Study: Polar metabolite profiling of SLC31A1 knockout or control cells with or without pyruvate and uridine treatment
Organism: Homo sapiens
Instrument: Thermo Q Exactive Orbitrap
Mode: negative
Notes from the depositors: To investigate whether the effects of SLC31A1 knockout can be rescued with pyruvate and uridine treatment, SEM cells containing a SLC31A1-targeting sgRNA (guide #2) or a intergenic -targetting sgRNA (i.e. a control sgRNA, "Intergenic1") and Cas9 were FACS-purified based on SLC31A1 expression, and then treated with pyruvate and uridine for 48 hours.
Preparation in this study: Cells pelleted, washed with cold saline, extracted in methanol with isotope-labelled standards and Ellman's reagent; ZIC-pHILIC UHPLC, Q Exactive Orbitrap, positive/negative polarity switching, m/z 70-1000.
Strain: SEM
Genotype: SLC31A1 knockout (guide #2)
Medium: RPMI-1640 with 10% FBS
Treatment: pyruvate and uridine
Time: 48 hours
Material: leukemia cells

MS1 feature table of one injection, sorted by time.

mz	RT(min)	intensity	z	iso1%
192.999	2.41	9.0e4	-	-
547.077	2.41	8.9e4	-	-
172.992	2.41	8.6e4	-	-
147.057	2.44	8.8e5	1	9
179.000	2.44	4.0e5	-	-
137.036	2.44	3.4e5	-	-
148.988	2.44	3.1e5	-	-
178.999	2.44	2.7e5	-	-
123.010	2.44	1.8e5	-	-
259.034	2.44	1.7e5	1	6
413.942	2.44	1.5e5	-	-
260.050	2.44	1.2e5	-	-
419.004	2.44	1.1e5	-	-
411.038	2.46	9.1e4	-	-
126.012	2.46	7.6e5	1	11
261.937	2.46	7.1e5	-	-
135.051	2.46	4.1e5	-	-
192.067	2.46	2.6e5	-	-
179.055	2.46	2.3e5	-	-
149.042	2.46	1.7e5	-	-
119.025	2.46	1.4e5	-	-
185.082	2.46	9.5e4	-	-
71.014	2.46	9.5e4	-	-
277.083	2.46	8.9e4	-	-
94.030	2.46	8.0e4	-	-
171.066	2.46	7.5e4	-	-
96.970	2.49	1.6e5	-	-
224.986	2.49	1.2e5	-	-
143.071	2.49	1.1e5	-	-
173.018	2.49	1.1e5	-	-
112.988	2.49	1.0e5	-	-
362.046	2.49	1.0e5	-	-
347.018	2.49	8.7e4	-	-
194.005	2.49	8.6e4	-	-
135.971	2.49	7.9e4	-	-
185.155	2.49	7.7e4	-	-
168.013	2.51	1.5e5	-	-
210.023	2.51	1.2e5	-	-
214.109	2.51	1.2e5	-	-
120.994	2.51	1.1e5	-	-
290.061	2.51	9.4e4	1	16
122.995	2.54	7.0e5	-	-
365.065	2.54	3.7e5	-	-
310.003	2.54	2.4e5	1	17
151.001	2.54	1.8e5	-	-
130.017	2.54	1.3e5	-	-
222.971	2.54	1.1e5	-	-
147.066	2.54	1.1e5	-	-
244.986	2.54	9.7e4	-	-
262.941	2.54	7.5e4	-	-
483.023	2.56	2.1e5	1	28
83.014	2.56	9.2e5	-	-
115.040	2.56	3.9e5	-	-
123.010	2.56	2.3e5	-	-
429.023	2.56	8.3e4	-	-
114.020	2.56	8.3e4	-	-
223.986	2.59	1.2e6	-	-
149.994	2.59	4.4e5	-	-
135.051	2.59	2.8e5	-	-
588.052	2.59	1.4e5	-	-
174.997	2.59	1.4e5	-	-
196.007	2.59	1.2e5	-	-
339.084	2.59	1.0e5	-	-
131.071	2.59	9.3e4	-	-
163.052	2.61	5.3e5	-	-
178.984	2.61	4.9e5	-	-
247.073	2.61	2.3e5	-	-
149.991	2.61	1.9e5	-	-
96.977	2.61	1.5e5	-	-
145.051	2.61	1.1e5	-	-
468.953	2.63	2.2e5	-	-
224.978	2.64	6.1e5	1	11
339.030	2.64	5.4e5	-	-
151.005	2.64	5.1e5	-	-
148.988	2.64	4.0e5	-	-
648.986	2.64	3.4e5	-	-
407.002	2.64	2.9e5	-	-
148.946	2.64	2.1e5	-	-
135.002	2.64	2.0e5	-	-
223.980	2.64	1.1e5	-	-
734.010	2.64	9.7e4	-	-
112.040	2.64	9.7e4	-	-
120.995	2.64	9.5e4	-	-
552.093	2.64	9.3e4	-	-
144.030	2.66	4.3e5	-	-
133.995	2.66	3.7e5	-	-
265.029	2.66	2.6e5	-	-
425.996	2.66	1.8e5	-	-
522.083	2.66	1.6e5	-	-
847.007	2.66	1.4e5	-	-
442.933	2.66	1.3e5	-	-
381.013	2.66	1.0e5	-	-
399.058	2.66	8.7e4	-	-
366.058	2.66	8.7e4	-	-
185.112	2.66	8.6e4	-	-
179.989	2.69	3.4e5	-	-
334.018	2.69	1.8e5	-	-
179.057	2.69	1.8e5	-	-
135.099	2.69	1.1e5	-	-
408.980	2.69	1.1e5	1	16
347.035	2.69	1.0e5	-	-
132.013	2.69	9.7e4	-	-
191.046	2.69	8.9e4	-	-
219.041	2.69	7.7e4	-	-
122.003	2.71	9.4e5	-	-
101.061	2.71	4.9e5	-	-
179.001	2.71	4.8e5	-	-
190.055	2.71	3.8e5	-	-
84.009	2.71	2.5e5	-	-
149.044	2.71	1.7e5	-	-
151.001	2.71	1.4e5	-	-
219.078	2.71	1.4e5	-	-
276.988	2.71	1.3e5	-	-
204.051	2.71	1.1e5	-	-
108.004	2.71	9.2e4	-	-
116.014	2.71	8.0e4	-	-
399.943	2.71	7.9e4	-	-
577.090	2.71	7.5e4	-	-
87.009	2.74	6.7e5	-	-
113.024	2.74	6.7e5	-	-
533.992	2.74	3.8e5	1	26
102.002	2.74	1.4e5	-	-
121.999	2.74	1.3e5	-	-
135.015	2.74	1.3e5	-	-
137.072	2.74	1.1e5	-	-
72.045	2.74	8.7e4	-	-
349.977	2.74	7.7e4	-	-
353.050	2.76	7.2e5	1	25
181.062	2.76	3.6e5	-	-
98.025	2.76	3.1e5	-	-
135.052	2.76	3.0e5	-	-
135.051	2.76	2.3e5	-	-
563.021	2.76	1.7e5	-	-
72.009	2.76	1.4e5	-	-
112.988	2.76	1.1e5	-	-
125.024	2.76	9.5e4	-	-
213.041	2.76	7.9e4	-	-
240.052	2.78	1.2e5	-	-
297.026	2.78	8.8e4	-	-
121.030	2.79	9.3e5	-	-
397.948	2.79	4.9e5	-	-
178.985	2.79	4.2e5	-	-
148.988	2.79	3.3e5	-	-
179.055	2.79	2.4e5	-	-
118.030	2.79	2.0e5	-	-
149.042	2.79	1.5e5	-	-
415.008	2.79	1.2e5	-	-
548.061	2.79	1.0e5	-	-
178.051	2.79	9.5e4	-	-
180.999	2.79	9.3e4	-	-
137.998	2.79	8.6e4	-	-
354.030	2.79	7.9e4	-	-
116.035	2.81	5.0e5	-	-
166.015	2.81	1.2e5	-	-
121.983	2.84	2.8e5	-	-
89.027	2.84	1.3e5	-	-
491.884	2.84	1.2e5	-	-
223.073	2.84	8.7e4	-	-
132.930	2.84	7.7e4	-	-
366.971	2.86	5.7e5	-	-
492.877	2.86	1.4e5	-	-
251.013	2.86	1.0e5	-	-
192.999	2.86	9.6e4	-	-
122.033	2.86	8.7e4	-	-
191.020	2.86	8.5e4	-	-
490.881	2.89	6.6e5	-	-
209.057	2.89	5.7e5	-	-
178.984	2.89	4.9e5	-	-
378.989	2.89	4.8e5	-	-
148.988	2.89	3.9e5	-	-
253.047	2.89	3.5e5	-	-
179.003	2.89	1.9e5	-	-
123.011	2.89	1.8e5	-	-
174.997	2.89	1.6e5	-	-
149.002	2.89	1.6e5	-	-
274.057	2.89	1.4e5	-	-
120.994	2.89	1.3e5	-	-
186.114	2.89	1.2e5	-	-
163.985	2.89	9.7e4	-	-
223.025	2.89	9.3e4	-	-
114.020	2.89	8.9e4	-	-
179.992	2.91	3.8e5	-	-
166.055	2.91	2.3e5	-	-
130.931	2.91	1.9e5	-	-
115.004	2.91	1.5e5	-	-
480.892	2.91	1.2e5	-	-
96.970	2.91	1.1e5	-	-
129.031	2.91	1.0e5	-	-
131.035	2.91	9.8e4	-	-
86.025	2.91	9.4e4	-	-
293.078	2.91	8.5e4	-	-
287.041	2.91	8.5e4	-	-
763.567	2.91	8.3e4	-	-
383.056	2.91	7.8e4	-	-
412.956	2.94	5.9e5	1	26
461.908	2.94	4.5e5	-	-
179.046	2.94	3.3e5	-	-
178.928	2.94	1.9e5	-	-
198.041	2.94	1.5e5	-	-
173.018	2.94	1.4e5	-	-
